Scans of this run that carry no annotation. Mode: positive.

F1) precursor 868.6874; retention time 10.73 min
m/z	868.6895	226.9511	158.9667	734.6312	226.9127	362.9243	158.9409	735.6376	798.3771	250.1846	133.9740	256.9565	294.9403	322.2466	339.0080	174.9623	418.2457	270.9792	798.5077	499.1355	236.0208	866.7013
norm. int.	100	47	19	14	10	9	7	7	6	6	6	6	5	5	5	5	5	5	5	4	4	4

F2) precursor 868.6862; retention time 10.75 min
m/z	868.6821	226.9516	362.9220	158.9624	734.6266	735.6252	294.9384	430.9115	326.8967	810.6005	256.9558	798.4555	226.8802	731.6468	451.0869	865.6660	216.8936	597.4789
norm. int.	100	40	17	14	12	7	6	6	5	5	5	4	4	4	4	4	4	4

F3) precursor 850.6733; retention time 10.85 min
m/z	850.6765	226.9513	158.9630	200.9491	308.9676	388.8367	848.7086	243.9324	302.1324	216.9110
norm. int.	100	32	11	7	6	5	5	5	5	4

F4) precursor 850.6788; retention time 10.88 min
m/z	850.6708	226.9553	158.9638	282.2774	233.0708	643.4631	719.5148	718.6456	218.9219	717.5728	509.2274	567.4476	147.1257	847.5896	241.0136	383.2271	285.0677
norm. int.	100	14	10	6	5	5	5	4	4	4	3	3	3	3	3	3	3

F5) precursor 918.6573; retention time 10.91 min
m/z	850.6758	226.9503	851.6607	852.6756	158.9635	294.9422	853.7021	853.6430	850.5032	850.3927	851.4844	781.3859	852.5933	918.6459	256.0889	240.8984	381.2741	667.5519	850.3215	216.9322	243.1424
norm. int.	100	41	39	21	11	11	8	6	6	5	5	5	5	5	5	4	4	4	4	4	4

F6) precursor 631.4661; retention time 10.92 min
m/z	233.0736	631.4652	226.9467	158.9667	234.0807	158.9478	294.9438	235.0723	146.9808	362.9231	616.6087	109.0937
norm. int.	100	61	31	16	9	7	4	4	3	3	2	2

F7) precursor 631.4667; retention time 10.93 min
m/z	233.0745	631.4597	226.9498	158.9645	234.0799	226.8914	235.0897
norm. int.	100	49	21	16	16	3	2

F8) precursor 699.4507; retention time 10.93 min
m/z	631.4611	233.0745	226.9481	632.4694	158.9668	633.4664	234.0780	630.5666	631.3139	631.2505	146.9671	430.9128	156.9899	362.9193	188.0598	294.9274	256.9583	233.2278	283.2168
norm. int.	100	55	50	42	15	14	10	7	3	3	3	3	2	2	2	2	2	2	2

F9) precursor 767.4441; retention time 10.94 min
m/z	631.4622	632.4683	226.9521	233.0750	362.9247	633.4740	158.9601	430.9164	630.5756	631.3242	234.0811	401.2312	699.4497	632.3071	430.8806	498.9100	294.9545	763.5793	631.5620	162.0590	700.4600
norm. int.	100	46	43	36	10	9	8	6	6	4	4	3	3	3	3	3	3	3	2	2	2

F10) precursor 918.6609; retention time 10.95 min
m/z	850.6686	226.9500	851.6718	158.9606	852.6710	915.6996	872.6124	631.4752	851.4430	294.9496	915.6469	853.6845	505.3053	631.4322	873.6497	853.5085	200.9464	227.9517	662.4183	872.6694	632.4526	850.4346
norm. int.	100	88	70	24	20	9	9	7	7	7	6	6	5	5	5	5	5	5	5	4	4	4

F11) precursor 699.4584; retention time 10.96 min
m/z	631.4675	233.0762	226.9518	632.4695	158.9641	633.4833	294.9348	632.3579	234.0700	630.5893	697.5059	362.9195	630.5412	251.0870	368.9689	631.5756
norm. int.	100	64	52	39	17	14	7	6	6	3	3	3	2	2	2	2

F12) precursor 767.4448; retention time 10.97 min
m/z	631.4711	226.9500	233.0746	632.4706	633.4686	158.9591	632.3743	631.3427	362.9201	234.0724	294.9319	401.2254	699.4685	227.9569	727.4953	728.4535	274.0919	195.0993	630.5695	109.1033	430.9398	162.1090
norm. int.	100	59	58	42	14	11	11	11	8	7	6	5	5	4	4	4	3	3	3	3	3	3

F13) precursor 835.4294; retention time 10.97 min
m/z	226.9507	631.4567	632.4742	767.4429	362.9256	158.9603	430.9036	233.0585	233.0779	633.4831	768.4488	226.9078	633.4505	294.9489	631.3192	632.3597	498.8890	699.4426	497.0409	137.0920	234.0792	767.3679
norm. int.	100	98	44	20	19	15	11	10	10	10	9	8	8	8	7	7	6	6	5	5	5	5

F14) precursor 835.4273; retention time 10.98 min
m/z	226.9518	631.4601	632.4687	158.9621	294.9354	362.9204	430.8947	631.3450	233.0817	768.4116	633.4735	767.4367	430.8495	699.4491	158.9296	325.2151	107.9697	764.5789	631.3057	766.5257	456.8870	232.9921
norm. int.	100	94	47	30	27	20	14	11	11	9	9	9	7	7	7	6	6	6	6	6	6	6

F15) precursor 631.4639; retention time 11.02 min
m/z	233.0738	226.9523	631.4684	158.9623	234.0773	264.2648	629.5385	362.9185	294.9010	574.4586	135.0044	215.0285	356.0487	109.1004	226.8681	227.0183
norm. int.	100	89	70	29	14	11	8	5	5	4	4	4	3	3	3	3

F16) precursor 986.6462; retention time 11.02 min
m/z	850.6772	226.9516	851.6622	852.6840	851.5991	850.5538	853.6944	421.2183	158.9701	984.7133	854.6656	587.5661	174.9427	216.9211	430.9205	852.5975	850.4965	983.5891	308.9748	107.9688	453.0555	453.0254
norm. int.	100	58	44	14	14	10	9	8	8	7	7	6	6	6	6	6	6	5	5	5	5	5

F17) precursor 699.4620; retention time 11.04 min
m/z	226.9507	631.4664	158.9626	233.0773	632.4745	630.5776	631.5944	362.9088	631.3915	633.4739	294.9444	234.0844	421.2325	633.4405	633.5408	226.9032	697.5518	234.0654	144.1447	215.0794	631.1719	632.5958
norm. int.	100	55	27	26	25	23	14	9	8	6	6	5	5	4	4	4	4	4	4	4	3	3

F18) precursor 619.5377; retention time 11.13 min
m/z	264.2711	540.0016	264.2256	558.0175	475.9722	208.9487	477.9587	455.9652	477.9859	107.9697	128.9882	282.2848	236.2395	268.9202	167.9593	413.9703
norm. int.	100	66	48	37	35	29	27	26	26	24	24	23	20	20	19	19

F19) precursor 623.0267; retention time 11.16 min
m/z	264.2634	623.0239	226.9530	216.9189	540.0118	539.9655	284.2957	236.2402	282.2869	558.0253	540.9851	282.2619	421.2357	457.9546	477.9611	620.5135	213.0147	265.2669	619.5341	621.3839	218.9142	281.9793
norm. int.	100	33	26	21	21	15	11	11	11	11	10	10	10	10	10	10	10	9	9	9	8	7

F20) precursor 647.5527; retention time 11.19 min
m/z	264.2684	647.5569	282.2658	226.9496	158.9592	265.2703	645.5354	243.9449	308.9902	265.2402	645.4897	630.5945	283.2792	264.1655	172.0260
norm. int.	100	54	40	17	12	9	9	7	7	6	6	5	5	5	5

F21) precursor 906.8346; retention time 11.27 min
m/z	226.9525	430.9127	362.9214	294.9413	158.9600	498.9071	903.7059	566.8956	226.8828	566.8530	904.7172	362.8216	159.9653	200.9633	353.2287	431.9289	363.9334	216.9240	329.2474	226.2737	228.9440	306.0655
norm. int.	100	32	26	14	12	10	5	5	4	3	3	3	3	3	3	3	3	2	2	2	2	2

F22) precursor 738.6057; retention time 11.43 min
m/z	670.6114	671.6163	670.5270	672.6168	226.9510	674.6084	671.5209	670.4539	369.2753	369.3305	356.2794	158.9578	233.0847	735.5568	159.0200	369.1839	673.6485	209.1171	362.9326	673.5767
norm. int.	100	53	19	12	11	6	6	5	5	3	3	3	3	3	3	3	2	2	2	2

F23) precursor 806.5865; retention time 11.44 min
m/z	670.6066	671.6144	671.5607	672.6168	226.9515	674.5949	466.9824	200.9529	670.3947	362.9234	672.5148	135.0053	428.9312
norm. int.	100	43	17	16	9	5	4	3	3	3	3	2	2

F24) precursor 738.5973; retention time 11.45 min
m/z	670.6082	671.6136	672.6210	226.9534	226.9303	670.3487	672.5364	670.4111	158.9574	672.6789	674.5978
norm. int.	100	58	10	7	4	4	3	3	3	3	2

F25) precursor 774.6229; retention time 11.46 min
m/z	706.6296	707.6350	226.9484	158.9628	708.6263	707.5344	362.2581	772.6647	728.6027	705.5741	707.4566	353.1858	708.1728	728.4705	141.0176	294.9335	195.0876	208.9344	227.9232
norm. int.	100	36	34	12	11	6	5	4	4	4	3	3	3	3	3	3	3	3	3

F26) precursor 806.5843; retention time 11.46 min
m/z	670.6108	671.6132	672.6254	672.5756	674.6047	671.5095	226.9486	673.5821
norm. int.	100	52	11	5	3	3	2	2

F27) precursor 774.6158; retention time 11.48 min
m/z	706.6293	707.6290	226.9499	158.9638	708.6264	708.5893	706.4849	298.0223	227.9533	772.5270	362.2631	728.5696	362.9279	430.9085	184.0778	297.9928	771.5869	703.6024	707.5055	482.4073	630.3346	728.4902
norm. int.	100	44	37	14	9	7	6	5	5	4	4	4	4	4	4	4	3	3	3	3	3	3

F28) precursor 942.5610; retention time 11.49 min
m/z	226.9496	158.9640	670.6101	671.6064	294.9374	227.9564	294.8958	158.9179	226.8415
norm. int.	100	31	15	9	7	5	3	2	2

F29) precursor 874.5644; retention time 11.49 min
m/z	226.9489	158.9632	670.5958	671.6116	672.6185	158.9161	216.9133	265.2726	870.6969	343.2072	227.9450	870.6425	270.9429
norm. int.	100	100	32	13	5	5	3	3	3	3	3	3	3

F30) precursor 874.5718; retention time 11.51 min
m/z	158.9643	226.9494	670.6019	671.6024	671.6498	226.8744	670.4932	362.9263	706.6249	872.6756	707.6212	229.1149	870.6482	430.8905	644.5797	672.6057	246.2146	295.1325
norm. int.	100	79	28	19	6	3	3	3	3	2	2	2	2	2	2	2	2	2

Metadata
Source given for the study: animalia
MS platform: maXis
Preparation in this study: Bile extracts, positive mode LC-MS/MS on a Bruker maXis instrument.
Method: positive mode LC-MS/MS, maXis
Material: bile
Study: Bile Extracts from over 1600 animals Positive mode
